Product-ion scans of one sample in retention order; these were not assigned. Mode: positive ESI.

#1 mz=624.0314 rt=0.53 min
393.968(3)
415.970(2)
455.985(2)
475.990(2)
477.988(4)
540.004(11)
558.014(4)
622.028(100)
624.031(3)

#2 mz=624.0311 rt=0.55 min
393.969(3)
455.984(2)
475.991(2)
477.987(5)
540.004(11)
558.013(4)
622.029(100)

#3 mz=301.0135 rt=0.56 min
107.060(14)
108.067(25)
128.067(4)
132.066(3)
142.049(3)
143.059(3)
159.079(3)
168.056(3)
169.061(3)
170.072(7)
184.072(2)
185.081(48)
186.089(100)
187.090(11)
188.092(3)
204.031(14)
206.027(12)
219.040(9)
220.054(2)
221.057(52)
222.059(6)
223.054(14)

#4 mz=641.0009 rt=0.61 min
125.989(12)
140.077(11)
168.008(11)
171.954(14)
226.010(11)
285.164(12)
297.987(13)
354.798(14)
359.178(13)
387.193(11)
402.278(11)
440.214(16)
518.007(17)
539.994(14)
581.993(18)
602.021(100)
603.020(18)
604.026(13)
605.629(13)
622.019(22)
630.984(11)
632.273(11)

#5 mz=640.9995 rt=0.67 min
105.985(10)
120.080(10)
125.991(12)
131.943(10)
144.984(12)
167.997(10)
191.952(14)
265.820(10)
285.124(10)
308.956(10)
372.971(12)
429.928(11)
453.987(12)
459.476(16)
478.089(13)
516.924(11)
538.010(13)
582.009(15)
602.017(100)
603.027(17)
604.028(11)
617.965(16)

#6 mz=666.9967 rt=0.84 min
199.087(6)
206.934(6)
228.946(7)
249.979(6)
290.997(5)
336.799(6)
353.945(5)
398.877(6)
432.963(5)
457.967(6)
493.188(5)
498.441(7)
540.005(15)
546.211(6)
548.206(7)
549.389(7)
559.024(7)
562.050(6)
622.023(100)
623.026(28)
624.021(6)
656.467(6)

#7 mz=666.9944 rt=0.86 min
152.060(7)
213.090(7)
266.988(7)
317.700(10)
321.146(7)
333.956(8)
369.123(9)
369.845(8)
413.977(8)
415.974(9)
457.977(8)
462.827(10)
470.164(9)
477.986(10)
498.082(9)
540.004(23)
553.417(8)
602.020(22)
621.310(8)
621.484(8)
622.025(100)
623.034(20)

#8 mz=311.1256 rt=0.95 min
110.076(12)
123.978(11)
133.074(16)
139.997(16)
150.057(12)
151.073(19)
152.036(20)
153.040(13)
159.059(25)
168.031(12)
170.046(77)
171.050(21)
186.023(12)
188.059(23)
198.043(85)
198.091(15)
206.066(21)
206.094(11)
216.053(100)
234.059(24)
281.093(15)
299.101(16)

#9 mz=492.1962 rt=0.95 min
152.038(9)
170.046(17)
172.044(100)
173.047(9)
188.057(13)
190.053(91)
191.058(9)
206.065(6)
208.064(71)
265.122(23)
266.029(43)
283.132(42)
284.040(28)
284.131(8)
285.127(97)
301.140(31)
302.051(43)
303.137(76)
304.143(12)
379.113(60)
380.113(14)
397.124(27)

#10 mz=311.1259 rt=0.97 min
110.076(8)
114.090(25)
130.098(8)
139.894(8)
149.045(8)
151.071(8)
152.038(41)
159.062(8)
170.048(47)
173.095(8)
186.039(10)
188.057(39)
198.041(81)
198.093(21)
199.108(14)
206.070(9)
216.053(100)
217.053(14)
234.063(35)
283.091(8)
298.101(8)
299.099(17)

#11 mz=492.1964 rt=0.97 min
136.072(8)
170.048(14)
172.043(89)
188.056(11)
190.053(100)
208.064(44)
226.071(11)
265.121(22)
266.029(36)
283.131(41)
284.039(39)
284.132(8)
285.126(65)
286.130(12)
301.141(30)
302.049(33)
303.136(50)
304.140(11)
379.112(43)
380.118(7)
397.121(45)
398.127(9)

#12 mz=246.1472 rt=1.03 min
76.903(5)
87.870(6)
105.068(5)
114.090(8)
117.070(5)
129.976(7)
132.101(9)
133.063(16)
136.072(100)
142.071(19)
151.074(88)
152.035(32)
152.078(8)
153.039(11)
160.078(17)
170.047(43)
170.088(7)
171.049(8)
173.038(5)
179.919(5)
188.058(29)
203.983(7)

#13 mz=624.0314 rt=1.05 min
331.951(2)
393.968(3)
413.975(2)
455.985(3)
475.991(3)
477.987(5)
540.004(12)
558.015(4)
622.029(100)
624.032(2)

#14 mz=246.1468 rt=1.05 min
96.079(9)
114.089(22)
128.958(5)
133.066(9)
136.072(100)
142.069(34)
150.026(5)
151.027(5)
151.074(51)
152.037(30)
154.044(5)
160.083(24)
170.048(49)
186.997(6)
188.058(22)
188.157(7)
189.059(9)
198.042(5)
199.113(10)
202.082(5)
206.068(17)
208.048(5)

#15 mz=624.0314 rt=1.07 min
331.951(2)
393.968(4)
413.975(2)
455.986(3)
475.993(3)
477.988(5)
540.004(12)
558.013(4)
622.029(100)
624.031(2)

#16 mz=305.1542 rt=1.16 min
114.091(14)
124.005(6)
133.064(18)
142.069(42)
147.953(6)
151.074(100)
152.039(7)
152.080(6)
153.027(6)
160.080(25)
170.048(31)
172.043(7)
174.036(11)
188.059(24)
190.109(8)
192.115(7)
194.037(6)
199.112(45)
199.932(6)
233.874(6)
283.128(8)
305.155(33)

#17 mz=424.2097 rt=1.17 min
152.035(5)
153.037(2)
170.048(6)
171.050(2)
188.058(5)
198.042(100)
199.045(9)
200.044(2)
216.053(94)
217.056(7)
218.051(2)
234.064(25)
235.064(3)
283.132(2)
311.126(28)
312.132(6)
329.135(9)

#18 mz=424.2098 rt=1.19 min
152.035(8)
170.047(11)
188.058(7)
198.042(97)
199.046(9)
216.053(100)
217.056(11)
234.064(31)
235.067(4)
283.133(2)
311.126(21)
312.130(4)
329.139(4)

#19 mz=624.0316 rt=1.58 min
393.968(3)
455.985(3)
475.991(3)
477.987(5)
540.004(12)
558.014(4)
622.029(100)
624.031(3)

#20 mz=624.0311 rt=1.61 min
393.969(3)
415.970(2)
455.985(3)
475.992(3)
477.987(5)
540.004(13)
558.014(4)
622.028(100)
624.031(2)

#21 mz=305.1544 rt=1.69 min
97.063(12)
105.070(9)
107.089(9)
118.996(10)
131.079(9)
133.101(10)
144.884(8)
147.118(10)
151.044(8)
166.081(10)
172.093(11)
173.038(10)
212.032(13)
224.861(10)
234.153(11)
236.892(11)
253.872(9)
254.906(9)
256.836(9)
263.905(10)
297.112(10)
305.154(100)

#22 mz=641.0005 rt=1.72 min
168.000(12)
228.109(15)
229.986(15)
243.944(14)
303.228(15)
308.942(12)
321.940(12)
349.899(12)
374.947(13)
455.980(16)
476.105(14)
518.012(17)
521.987(15)
523.885(12)
537.996(12)
542.008(22)
562.008(21)
582.013(23)
602.019(100)
603.019(20)
619.975(16)
637.968(14)

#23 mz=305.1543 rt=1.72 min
105.068(11)
107.085(12)
118.037(13)
129.987(11)
133.926(11)
141.048(12)
146.056(11)
147.113(27)
154.907(12)
156.865(12)
161.141(12)
165.876(12)
167.148(14)
169.048(11)
175.026(14)
201.187(12)
204.005(13)
206.066(14)
216.112(11)
220.072(13)
220.988(12)
305.154(100)

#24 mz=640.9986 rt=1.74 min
131.953(14)
171.051(11)
185.083(11)
198.126(11)
204.974(12)
297.150(10)
330.998(11)
331.954(20)
389.167(12)
435.983(12)
455.988(12)
516.360(11)
518.006(14)
538.001(11)
540.004(15)
582.015(16)
602.020(100)
603.019(37)
606.212(11)
622.022(12)
630.994(11)
640.996(11)

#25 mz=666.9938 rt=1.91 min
139.034(8)
290.001(9)
304.074(9)
316.026(9)
335.156(11)
349.959(9)
361.249(9)
363.364(8)
383.327(8)
459.059(10)
475.992(9)
477.983(9)
480.156(9)
519.984(8)
540.004(12)
558.022(15)
581.106(8)
582.003(8)
602.021(23)
622.025(100)
622.381(8)
623.024(13)

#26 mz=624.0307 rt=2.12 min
393.969(3)
413.975(2)
455.985(3)
475.991(3)
477.986(5)
540.004(12)
558.014(4)
622.028(100)
624.032(3)

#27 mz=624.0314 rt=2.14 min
393.969(3)
455.985(3)
475.990(3)
477.987(5)
540.004(12)
558.014(4)
622.028(100)
624.031(2)

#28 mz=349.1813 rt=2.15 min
86.865(7)
98.987(5)
116.087(6)
120.080(11)
127.089(5)
136.051(5)
141.098(5)
147.110(6)
157.007(6)
169.091(10)
181.068(5)
189.044(6)
189.994(5)
191.955(6)
207.034(5)
215.053(5)
226.148(5)
226.171(6)
295.361(5)
305.820(6)
337.197(7)
349.182(100)

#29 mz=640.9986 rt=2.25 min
103.002(11)
155.021(13)
206.020(11)
246.921(11)
312.221(12)
317.990(13)
374.978(12)
408.699(13)
419.804(12)
421.724(12)
428.038(12)
455.989(19)
517.998(15)
538.026(13)
582.012(17)
589.927(13)
602.020(100)
603.020(17)
604.029(12)
617.965(15)
622.016(11)
637.968(14)

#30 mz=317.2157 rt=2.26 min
110.071(100)
115.091(14)
120.055(17)
130.084(24)
138.063(29)
164.117(56)
166.060(49)
167.063(19)
171.853(15)
178.132(36)
199.109(15)
203.946(14)
209.137(30)
218.107(14)
220.105(36)
221.107(21)
237.133(52)
240.134(18)
251.148(21)
258.142(26)
276.159(16)
285.898(20)

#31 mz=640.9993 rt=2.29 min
102.054(22)
208.961(12)
225.153(13)
227.027(12)
243.054(14)
258.869(12)
259.964(12)
308.164(14)
313.153(12)
332.957(12)
356.114(13)
415.996(12)
461.195(12)
480.086(12)
537.296(13)
582.008(19)
602.019(100)
603.024(18)
606.745(15)
610.256(13)
622.026(13)
639.355(12)

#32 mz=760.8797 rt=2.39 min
141.101(23)
169.097(39)
213.086(30)
240.133(45)
241.080(53)
259.091(17)
298.135(15)
311.169(25)
324.119(13)
342.127(100)
343.132(20)
360.141(25)
408.222(20)
413.164(53)
414.169(25)
426.234(19)
431.176(21)
444.240(55)
479.258(15)
545.794(14)
612.333(33)
695.977(14)

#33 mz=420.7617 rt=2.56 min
102.055(9)
127.086(20)
129.101(24)
130.084(22)
147.112(25)
155.080(80)
156.084(9)
159.076(21)
187.070(25)
197.127(11)
199.178(47)
200.136(8)
218.148(26)
256.125(38)
284.122(100)
285.125(19)
300.152(23)
307.678(13)
331.230(13)
355.161(11)
369.211(15)
397.206(21)

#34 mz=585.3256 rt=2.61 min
129.101(67)
141.102(23)
143.111(28)
169.096(28)
181.082(25)
185.053(35)
202.079(46)
230.076(100)
230.147(85)
295.149(20)
298.137(21)
299.166(31)
300.189(67)
315.165(17)
323.138(31)
327.140(22)
343.165(20)
405.246(17)
428.281(26)
528.312(19)
529.332(23)
558.015(27)

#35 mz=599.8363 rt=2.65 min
102.055(68)
120.081(56)
127.085(57)
129.101(90)
155.080(73)
197.128(59)
199.071(64)
199.179(50)
212.136(51)
215.139(58)
217.078(78)
221.129(44)
233.148(77)
242.112(57)
266.144(62)
270.152(44)
287.169(51)
344.188(54)
354.199(49)
418.218(49)
427.219(53)
441.245(100)

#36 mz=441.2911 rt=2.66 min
129.103(36)
131.117(34)
143.119(59)
147.113(40)
155.078(25)
171.111(46)
172.108(28)
182.088(21)
197.123(27)
199.181(20)
200.101(39)
226.152(27)
242.147(38)
244.163(100)
245.166(26)
281.159(32)
282.144(26)
284.195(46)
299.168(44)
313.183(31)
357.249(21)
358.248(20)

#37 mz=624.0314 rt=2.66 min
393.969(3)
415.971(2)
455.984(3)
475.991(3)
477.987(4)
540.004(12)
558.014(4)
622.028(100)
624.031(2)

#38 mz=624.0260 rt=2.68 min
393.965(3)
455.982(2)
475.987(3)
477.983(5)
540.000(12)
558.010(4)
622.024(100)
624.026(2)

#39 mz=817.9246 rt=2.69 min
102.053(18)
169.095(27)
183.148(16)
211.141(42)
241.081(16)
270.141(18)
282.178(36)
285.015(16)
324.114(19)
342.123(100)
343.125(25)
360.137(31)
361.142(17)
383.220(16)
413.161(65)
431.169(29)
444.241(43)
528.228(21)
575.349(18)
602.839(17)
612.328(54)
712.331(16)

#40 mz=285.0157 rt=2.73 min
92.048(17)
108.042(100)
109.045(6)
130.014(16)
132.010(4)
156.008(93)
157.011(5)
158.004(2)

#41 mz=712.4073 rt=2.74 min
136.072(14)
155.078(21)
156.006(7)
187.138(13)
203.132(7)
215.135(14)
227.168(8)
243.125(7)
256.123(13)
284.117(70)
285.121(14)
300.149(8)
337.142(6)
355.178(6)
369.204(10)
397.197(39)
398.203(14)
486.245(100)
487.249(37)
488.252(6)
500.201(6)
712.409(7)

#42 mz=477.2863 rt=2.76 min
127.080(14)
129.098(14)
147.109(13)
153.091(8)
155.075(46)
156.004(11)
156.077(8)
169.088(8)
187.065(8)
199.172(90)
218.140(25)
227.167(26)
228.169(13)
256.119(25)
277.092(10)
284.113(100)
285.117(16)
300.141(10)
331.222(11)
369.197(29)
397.191(22)
468.228(18)

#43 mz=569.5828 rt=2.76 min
108.040(9)
156.005(100)
157.008(6)
158.001(4)
237.113(2)
285.010(82)
286.012(7)
287.006(22)
288.009(2)

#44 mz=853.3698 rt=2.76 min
110.067(31)
166.051(16)
193.090(13)
200.095(22)
207.112(19)
235.110(20)
237.113(100)
238.114(16)
265.109(60)
267.112(12)
285.014(19)
412.170(18)
412.958(14)
526.250(13)
589.249(14)
589.737(16)
598.272(15)
600.257(12)
648.287(21)
721.317(19)
799.388(13)
853.368(25)

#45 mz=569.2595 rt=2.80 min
110.069(52)
136.072(41)
137.078(24)
156.007(59)
170.093(24)
183.065(20)
228.127(20)
229.112(20)
235.123(20)
237.118(100)
238.121(24)
265.108(25)
269.127(21)
279.113(36)
285.015(50)
313.153(31)
321.121(22)
328.168(23)
382.176(21)
397.680(22)
441.197(24)
489.710(20)

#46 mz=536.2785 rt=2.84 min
120.080(54)
133.083(43)
144.076(40)
147.108(27)
158.093(32)
171.109(29)
177.111(49)
199.106(26)
206.097(71)
207.054(23)
226.150(23)
245.063(23)
251.118(100)
252.121(25)
279.119(37)
282.147(24)
321.128(25)
337.126(25)
349.201(38)
402.721(23)
446.265(28)
504.616(23)

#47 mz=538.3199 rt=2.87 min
102.065(23)
117.089(16)
120.082(22)
124.077(14)
133.085(100)
175.131(15)
177.111(52)
178.115(16)
196.105(15)
210.141(15)
229.153(25)
237.111(22)
237.151(15)
239.146(24)
245.066(17)
251.117(22)
262.124(14)
279.126(18)
293.137(14)
323.204(18)
446.271(15)
535.788(31)

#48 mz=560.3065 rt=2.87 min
102.066(4)
120.079(3)
124.079(4)
133.085(33)
136.075(5)
144.075(5)
145.080(3)
146.092(4)
155.095(6)
166.088(4)
168.106(5)
175.097(3)
177.111(18)
193.079(3)
196.086(3)
267.158(3)
272.166(3)
309.188(3)
391.190(4)
557.803(3)
558.287(3)
560.307(100)

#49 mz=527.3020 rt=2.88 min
120.077(36)
129.101(41)
133.087(27)
147.096(21)
166.098(20)
169.130(24)
183.148(26)
184.149(27)
199.094(35)
201.128(39)
226.115(21)
255.110(23)
262.023(20)
263.080(21)
268.160(20)
279.132(100)
280.133(26)
322.158(23)
421.219(24)
436.257(40)
493.257(21)
521.338(25)

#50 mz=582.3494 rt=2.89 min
102.067(66)
124.082(30)
129.106(17)
130.095(21)
133.086(100)
144.075(34)
146.092(40)
147.113(17)
155.097(40)
177.111(66)
195.101(13)
197.127(17)
215.137(20)
243.133(14)
261.157(22)
284.127(18)
293.132(14)
354.194(13)
371.179(16)
382.823(13)
558.016(16)
579.815(16)

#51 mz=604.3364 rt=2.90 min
102.066(10)
117.089(5)
124.078(11)
133.085(70)
134.091(6)
142.092(5)
144.077(11)
146.093(8)
155.098(10)
156.080(6)
166.091(6)
168.999(5)
175.094(5)
177.112(37)
186.125(6)
188.102(9)
221.138(9)
226.158(7)
245.066(5)
327.167(5)
601.334(7)
604.337(100)

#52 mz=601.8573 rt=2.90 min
102.069(29)
124.081(27)
129.104(14)
133.086(100)
134.093(14)
136.074(19)
144.075(22)
146.093(23)
155.102(23)
177.111(84)
188.099(16)
190.116(17)
199.117(12)
215.135(11)
221.139(15)
255.116(12)
261.159(12)
325.173(12)
338.221(11)
375.201(13)
388.206(14)
415.157(11)

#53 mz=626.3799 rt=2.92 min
102.068(5)
124.082(8)
133.086(21)
144.077(4)
146.092(4)
155.097(3)
177.114(11)
221.138(3)
331.953(4)
352.955(4)
394.973(3)
476.997(3)
477.993(8)
478.996(4)
479.995(3)
540.006(4)
541.014(19)
542.015(5)
559.019(5)
622.032(6)
623.036(100)
624.038(41)

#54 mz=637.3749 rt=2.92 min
102.070(12)
124.080(28)
131.073(16)
133.087(100)
134.090(15)
144.077(58)
149.075(20)
166.091(35)
177.112(58)
188.105(15)
199.123(16)
201.119(15)
221.139(22)
222.141(12)
229.155(13)
260.104(21)
261.100(12)
319.118(14)
337.160(13)
366.919(12)
593.072(12)
602.029(16)

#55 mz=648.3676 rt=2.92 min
102.067(14)
113.060(5)
124.083(12)
131.070(8)
133.086(54)
134.089(4)
136.075(6)
144.077(14)
146.093(15)
155.101(9)
166.091(9)
175.094(9)
177.113(31)
188.105(7)
199.129(6)
217.130(6)
221.139(9)
419.227(4)
645.372(5)
645.867(5)
646.364(8)
648.367(100)

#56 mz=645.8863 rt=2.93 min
69.989(16)
102.068(28)
117.092(32)
124.082(28)
129.103(18)
133.087(100)
134.091(32)
144.078(28)
146.094(32)
155.098(29)
166.089(38)
177.113(60)
188.101(21)
221.138(22)
306.279(18)
325.187(17)
327.187(19)
331.172(22)
387.194(19)
466.478(18)
551.305(21)
644.008(26)

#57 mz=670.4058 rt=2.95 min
102.068(40)
124.080(48)
129.102(60)
133.086(100)
144.074(28)
155.098(49)
177.112(63)
183.059(40)
188.100(37)
209.049(41)
295.179(27)
309.225(27)
341.117(32)
368.066(32)
369.186(35)
382.086(32)
538.200(27)
602.025(33)
610.306(33)
622.034(37)
667.371(34)
667.869(39)

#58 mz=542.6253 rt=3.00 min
102.063(39)
122.059(13)
124.076(20)
131.064(17)
133.080(88)
138.027(12)
144.069(42)
146.088(24)
166.082(43)
177.104(100)
178.107(11)
188.096(23)
219.109(12)
221.131(25)
227.004(12)
347.158(11)
375.189(12)
419.203(21)
437.215(18)
481.230(15)
523.246(13)
525.271(12)

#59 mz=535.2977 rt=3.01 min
102.063(21)
112.068(9)
113.054(13)
124.076(29)
129.096(11)
131.066(11)
133.080(100)
144.071(15)
146.087(15)
151.049(9)
155.092(14)
171.035(9)
174.062(15)
175.084(11)
177.104(38)
188.096(13)
221.128(15)
232.117(9)
239.144(11)
353.189(9)
365.138(9)
395.010(10)

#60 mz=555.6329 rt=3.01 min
102.063(49)
124.075(26)
133.080(100)
138.025(11)
144.070(22)
144.096(9)
152.060(10)
155.092(10)
160.038(10)
166.081(27)
177.103(41)
188.091(26)
221.126(33)
229.064(10)
233.056(11)
309.150(11)
325.148(17)
349.168(14)
393.189(9)
435.203(11)
437.223(14)
480.221(10)

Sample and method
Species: Homo sapiens
MS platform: maXis
Material: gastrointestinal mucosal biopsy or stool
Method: organic extract, maXis
Study: Human dataset
MassIVE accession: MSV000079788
